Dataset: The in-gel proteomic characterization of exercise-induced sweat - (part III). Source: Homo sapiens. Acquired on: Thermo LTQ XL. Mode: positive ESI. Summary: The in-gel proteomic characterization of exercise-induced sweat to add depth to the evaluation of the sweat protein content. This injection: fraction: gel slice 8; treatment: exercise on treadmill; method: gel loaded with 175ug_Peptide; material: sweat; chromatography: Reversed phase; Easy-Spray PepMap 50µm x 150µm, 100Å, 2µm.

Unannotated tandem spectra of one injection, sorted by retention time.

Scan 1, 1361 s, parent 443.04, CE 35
strong (>30%): 426.05 265.98 200.02
medium (5-30%): 425.01 424.04 336.09 322.96 264.92 232.02 156.02

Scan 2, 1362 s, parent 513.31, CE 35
strong (>30%): 496.37 495.49 494.69 453.28 339.30 311.26
medium (5-30%): 479.36 356.20 268.02 175.15

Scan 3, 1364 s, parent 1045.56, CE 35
strong (>30%): 1028.68 1027.65 1015.60 1001.63
medium (5-30%): 1026.94 1010.58 1009.64 758.49 741.56 521.31

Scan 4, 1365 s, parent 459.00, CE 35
strong (>30%): 441.96 441.07 383.02 352.18 339.00
medium (5-30%): 440.39 401.04 382.36 330.95 250.06

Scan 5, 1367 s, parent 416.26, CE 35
strong (>30%): 399.11 397.91
medium (5-30%): 382.14 381.17 379.83 370.14 328.01 322.02 229.09 175.11

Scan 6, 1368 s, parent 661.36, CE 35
strong (>30%): 644.33 643.43 642.68
medium (5-30%): 640.83 627.48 626.40 625.05 617.29 546.86 359.19

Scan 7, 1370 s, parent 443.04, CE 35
strong (>30%): 426.01 265.99 200.06
medium (5-30%): 425.16 424.17 336.11 323.10 264.97 232.03 156.05

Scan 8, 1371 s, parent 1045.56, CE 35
strong (>30%): 1028.70 1027.62 1015.63 1001.67
medium (5-30%): 1010.58 1009.51 997.71 845.64 758.44 741.43

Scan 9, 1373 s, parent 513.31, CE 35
strong (>30%): 496.30 495.16 339.20 311.11 267.98 175.12
medium (5-30%): 494.13 479.23 453.33 356.19

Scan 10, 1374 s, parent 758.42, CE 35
strong (>30%): 741.43 740.54 739.90 714.34 513.36
medium (5-30%): 722.57 698.47 644.08 514.39 480.32

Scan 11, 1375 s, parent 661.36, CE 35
strong (>30%): 644.36 643.45 642.79 617.54
medium (5-30%): 640.90 627.34 626.29 624.79 546.98 359.18

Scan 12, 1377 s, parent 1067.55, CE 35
strong (>30%): 1049.50 1023.62 911.47
medium (5-30%): 1037.53 1007.61 1005.58 893.45 881.48 867.58
weak (<5%): 1050.52
